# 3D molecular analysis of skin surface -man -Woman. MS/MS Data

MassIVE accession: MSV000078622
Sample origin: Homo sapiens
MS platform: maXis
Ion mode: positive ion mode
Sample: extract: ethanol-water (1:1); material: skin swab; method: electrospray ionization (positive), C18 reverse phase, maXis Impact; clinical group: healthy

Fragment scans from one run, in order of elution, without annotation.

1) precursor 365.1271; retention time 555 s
[158.963, 55%], [183.162, 8%], [187.132, 12%], [193.046, 13%], [207.017, 17%], [226.952, 100%], [227.218, 5%], [227.984, 6%], [228.185, 14%], [228.955, 23%], [252.868, 10%], [258.066, 11%], [259.808, 19%], [283.182, 15%], [284.292, 23%], [311.049, 19%], [320.898, 10%], [358.424, 11%], [363.244, 6%]

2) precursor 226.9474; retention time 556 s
[117.073, 24%], [145.929, 32%], [158.964, 100%], [175.152, 29%], [184.993, 21%]

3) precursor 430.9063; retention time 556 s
[80.989, 8%], [133.099, 8%], [200.782, 11%], [226.951, 100%], [227.071, 8%], [227.957, 18%], [275.062, 10%], [294.938, 8%], [310.285, 9%], [311.293, 7%], [311.330, 5%], [331.246, 6%], [359.389, 7%], [362.923, 6%], [363.123, 7%], [364.931, 11%], [365.091, 11%], [386.310, 7%], [414.365, 7%], [425.278, 5%], [429.318, 10%], [429.374, 8%]

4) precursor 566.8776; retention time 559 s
[90.979, 17%], [118.114, 15%], [145.113, 24%], [158.962, 40%], [226.952, 57%], [227.952, 15%], [250.249, 16%], [263.263, 16%], [279.198, 16%], [294.938, 15%], [340.317, 16%], [413.395, 17%], [416.232, 18%], [430.916, 100%], [431.053, 17%], [431.907, 24%], [459.380, 15%], [498.907, 35%], [542.022, 17%], [542.374, 18%], [564.426, 40%], [566.883, 21%]

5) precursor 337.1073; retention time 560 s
[161.806, 5%], [175.155, 6%], [188.901, 8%], [195.964, 6%], [227.963, 4%], [258.787, 9%], [263.159, 4%], [269.967, 5%], [320.297, 9%], [321.320, 7%], [334.835, 6%], [335.145, 6%], [335.185, 8%], [335.247, 5%], [337.106, 100%]

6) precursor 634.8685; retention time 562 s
[211.092, 21%], [226.951, 92%], [227.947, 17%], [303.140, 17%], [307.190, 16%], [309.283, 23%], [325.192, 26%], [354.326, 20%], [355.342, 17%], [362.926, 60%], [363.940, 20%], [364.936, 17%], [430.913, 100%], [431.918, 20%], [432.918, 19%], [460.225, 16%], [498.888, 35%], [564.369, 16%], [625.060, 27%], [632.331, 17%], [632.937, 17%], [633.099, 20%]

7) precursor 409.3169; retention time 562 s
[158.961, 60%], [164.080, 100%], [223.975, 95%], [226.943, 49%], [361.760, 74%], [388.972, 98%], [407.210, 60%]

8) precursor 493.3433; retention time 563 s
[128.116, 16%], [158.963, 16%], [172.892, 5%], [226.958, 17%], [282.801, 17%], [305.884, 11%], [306.838, 20%], [316.940, 16%], [327.243, 39%], [328.250, 13%], [334.267, 9%], [349.233, 24%], [415.441, 11%], [439.165, 18%], [448.655, 21%], [455.328, 10%], [465.775, 9%], [478.512, 13%], [479.291, 8%], [491.358, 9%], [493.346, 100%]

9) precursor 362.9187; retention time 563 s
[126.119, 12%], [150.131, 9%], [158.961, 34%], [189.789, 12%], [226.951, 100%], [227.054, 4%], [227.237, 4%], [231.220, 11%], [241.232, 10%], [242.272, 10%], [279.075, 11%], [292.959, 8%], [294.935, 7%], [310.727, 8%], [319.279, 9%], [320.148, 9%], [344.135, 10%], [360.324, 11%], [361.130, 10%], [361.196, 9%], [361.310, 7%]

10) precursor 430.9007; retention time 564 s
[158.960, 18%], [159.963, 12%], [219.774, 12%], [226.953, 100%], [227.206, 10%], [227.963, 15%], [228.784, 13%], [228.958, 12%], [252.872, 13%], [292.928, 10%], [294.943, 54%], [295.146, 9%], [311.294, 12%], [312.308, 13%], [314.701, 9%], [362.924, 57%], [363.928, 12%], [365.137, 23%], [389.180, 9%], [428.375, 13%], [429.314, 18%], [429.393, 9%]

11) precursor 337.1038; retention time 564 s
[97.102, 14%], [128.853, 8%], [131.963, 12%], [151.982, 9%], [163.143, 11%], [179.171, 12%], [219.871, 11%], [226.957, 8%], [303.302, 12%], [320.122, 10%], [321.334, 11%], [330.128, 9%], [337.102, 100%]

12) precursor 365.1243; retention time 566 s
[90.972, 38%], [93.043, 36%], [158.965, 52%], [170.129, 22%], [226.907, 35%], [226.952, 100%], [226.988, 8%], [227.069, 13%], [243.094, 33%], [253.144, 35%], [289.769, 40%], [294.935, 25%], [295.099, 26%], [326.953, 31%], [328.737, 16%], [349.148, 41%], [361.393, 15%]

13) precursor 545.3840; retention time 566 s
[178.987, 19%], [226.955, 19%], [230.924, 21%], [250.731, 23%], [263.114, 18%], [276.021, 25%], [375.181, 24%], [429.427, 17%], [456.828, 22%], [471.372, 22%], [477.380, 21%], [479.357, 17%], [482.263, 28%], [498.815, 21%], [511.358, 33%], [531.440, 20%], [539.384, 19%], [543.005, 21%], [543.037, 22%], [543.388, 100%], [543.517, 18%], [545.381, 88%]

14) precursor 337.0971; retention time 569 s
[200.030, 41%], [219.845, 44%], [227.006, 31%], [227.948, 53%], [235.150, 38%], [257.303, 49%], [269.075, 54%], [273.264, 53%], [303.299, 31%], [303.688, 49%], [304.312, 40%], [317.170, 59%], [317.273, 8%], [318.817, 51%], [335.188, 33%], [335.221, 100%]

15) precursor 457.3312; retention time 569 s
[226.913, 55%], [252.875, 62%], [253.832, 30%], [253.873, 55%], [253.946, 21%], [321.156, 60%], [345.214, 99%], [346.205, 21%], [430.908, 66%], [438.436, 36%], [455.301, 56%], [455.330, 100%], [455.384, 58%]

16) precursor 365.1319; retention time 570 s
[135.056, 5%], [155.815, 4%], [158.966, 19%], [175.060, 5%], [219.860, 2%], [226.951, 34%], [227.954, 5%], [238.929, 2%], [243.097, 4%], [249.855, 7%], [271.169, 3%], [274.697, 6%], [296.941, 3%], [306.281, 4%], [306.803, 5%], [322.313, 3%], [326.191, 4%], [331.895, 5%], [347.210, 3%], [363.181, 3%], [363.211, 4%], [365.135, 100%]

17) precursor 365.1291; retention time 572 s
[76.069, 7%], [79.004, 16%], [90.975, 18%], [133.037, 7%], [158.966, 18%], [159.976, 12%], [194.823, 18%], [223.083, 2%], [226.952, 100%], [227.955, 15%], [228.872, 8%], [243.054, 10%], [243.094, 14%], [243.783, 18%], [252.262, 18%], [252.866, 13%], [294.932, 7%], [300.157, 12%], [320.864, 15%], [355.042, 14%], [362.222, 10%], [363.075, 14%]

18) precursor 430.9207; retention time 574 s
[88.933, 13%], [111.933, 11%], [184.891, 11%], [226.916, 11%], [226.952, 100%], [227.213, 5%], [228.959, 10%], [229.969, 8%], [257.128, 10%], [294.942, 14%], [309.284, 10%], [311.184, 10%], [311.282, 7%], [311.317, 8%], [319.123, 6%], [362.907, 7%], [362.932, 16%], [365.149, 10%], [413.375, 10%], [428.301, 7%], [429.221, 8%], [429.321, 19%]

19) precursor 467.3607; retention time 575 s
[184.885, 69%], [279.075, 79%], [315.309, 44%], [321.931, 69%], [329.243, 60%], [358.825, 100%], [375.169, 27%], [385.721, 54%], [431.268, 92%], [435.067, 75%], [450.326, 98%], [465.157, 69%], [465.196, 33%], [465.239, 52%], [465.377, 75%]

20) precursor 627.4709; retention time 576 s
[139.113, 32%], [226.952, 64%], [242.907, 54%], [354.768, 32%], [411.321, 39%], [491.353, 37%], [500.199, 32%], [556.860, 29%], [561.418, 38%], [563.377, 34%], [581.246, 43%], [597.424, 50%], [610.064, 32%], [623.235, 29%], [624.468, 35%], [624.546, 34%], [624.664, 41%], [624.733, 35%], [624.797, 54%], [625.411, 100%], [625.553, 39%], [625.908, 81%]

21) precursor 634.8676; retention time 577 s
[140.936, 24%], [158.961, 69%], [160.969, 25%], [226.954, 74%], [228.955, 27%], [233.040, 24%], [236.235, 24%], [283.260, 41%], [294.972, 27%], [310.310, 24%], [362.928, 100%], [430.912, 76%], [471.329, 26%], [498.910, 40%], [563.245, 23%], [566.693, 27%], [598.892, 28%], [610.064, 26%], [610.386, 27%], [611.427, 27%], [631.931, 23%], [632.419, 39%]

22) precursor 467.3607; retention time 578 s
[232.126, 65%], [270.975, 65%], [329.243, 56%], [331.149, 31%], [332.004, 75%], [350.392, 54%], [359.145, 100%], [360.281, 50%], [369.979, 37%], [393.322, 69%], [405.201, 60%], [430.929, 40%], [451.082, 19%], [465.368, 83%]

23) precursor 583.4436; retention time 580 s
[166.915, 39%], [226.961, 45%], [242.928, 48%], [255.993, 32%], [308.302, 38%], [311.294, 48%], [326.310, 32%], [327.242, 37%], [377.217, 34%], [379.904, 46%], [469.383, 46%], [515.287, 37%], [559.394, 48%], [579.924, 38%], [580.413, 71%], [580.881, 100%], [581.028, 89%], [581.123, 40%], [581.358, 45%], [581.392, 77%], [581.497, 33%], [581.920, 37%]

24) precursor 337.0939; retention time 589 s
[81.109, 98%], [155.854, 98%], [252.262, 37%], [254.752, 77%], [254.829, 47%], [282.270, 65%], [294.962, 42%], [311.816, 86%], [321.794, 79%], [323.801, 100%], [335.017, 51%], [335.170, 79%], [335.258, 60%]

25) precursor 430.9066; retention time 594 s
[90.979, 6%], [163.128, 8%], [194.795, 7%], [203.061, 7%], [226.950, 100%], [227.002, 7%], [227.942, 6%], [227.960, 6%], [228.962, 7%], [294.935, 9%], [295.991, 6%], [296.214, 7%], [311.285, 6%], [311.314, 9%], [312.295, 6%], [320.860, 6%], [331.151, 6%], [362.925, 24%], [365.133, 7%], [428.737, 7%], [429.339, 7%], [429.370, 5%]

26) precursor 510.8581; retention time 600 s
[226.946, 98%], [236.232, 55%], [257.220, 56%], [259.979, 61%], [277.170, 47%], [304.896, 91%], [365.145, 76%], [383.188, 61%], [394.665, 61%], [396.668, 100%], [436.035, 92%], [443.866, 47%], [444.861, 70%], [446.886, 47%], [450.850, 48%], [463.258, 55%], [469.292, 71%], [470.219, 48%], [492.461, 52%], [508.378, 91%], [509.074, 62%], [509.137, 58%]

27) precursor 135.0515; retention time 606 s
[92.001, 23%], [97.955, 16%], [115.962, 35%], [117.956, 25%], [119.931, 5%], [128.964, 21%], [135.049, 100%]

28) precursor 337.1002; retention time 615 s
[119.061, 25%], [172.921, 26%], [209.079, 28%], [217.949, 18%], [220.933, 26%], [240.072, 10%], [260.892, 20%], [264.071, 27%], [275.331, 26%], [276.022, 4%], [277.157, 8%], [294.105, 11%], [307.994, 17%], [313.865, 7%], [314.391, 19%], [315.900, 11%], [321.203, 24%], [335.123, 14%], [335.163, 17%], [337.105, 100%]

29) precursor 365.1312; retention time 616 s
[140.914, 10%], [165.884, 11%], [168.889, 13%], [174.031, 12%], [210.906, 10%], [231.909, 9%], [232.076, 10%], [244.101, 13%], [247.863, 8%], [258.010, 11%], [266.214, 13%], [279.888, 10%], [283.902, 11%], [300.889, 8%], [316.920, 8%], [318.925, 9%], [323.702, 9%], [338.869, 7%], [342.841, 10%], [362.947, 15%], [363.243, 12%], [365.135, 100%]
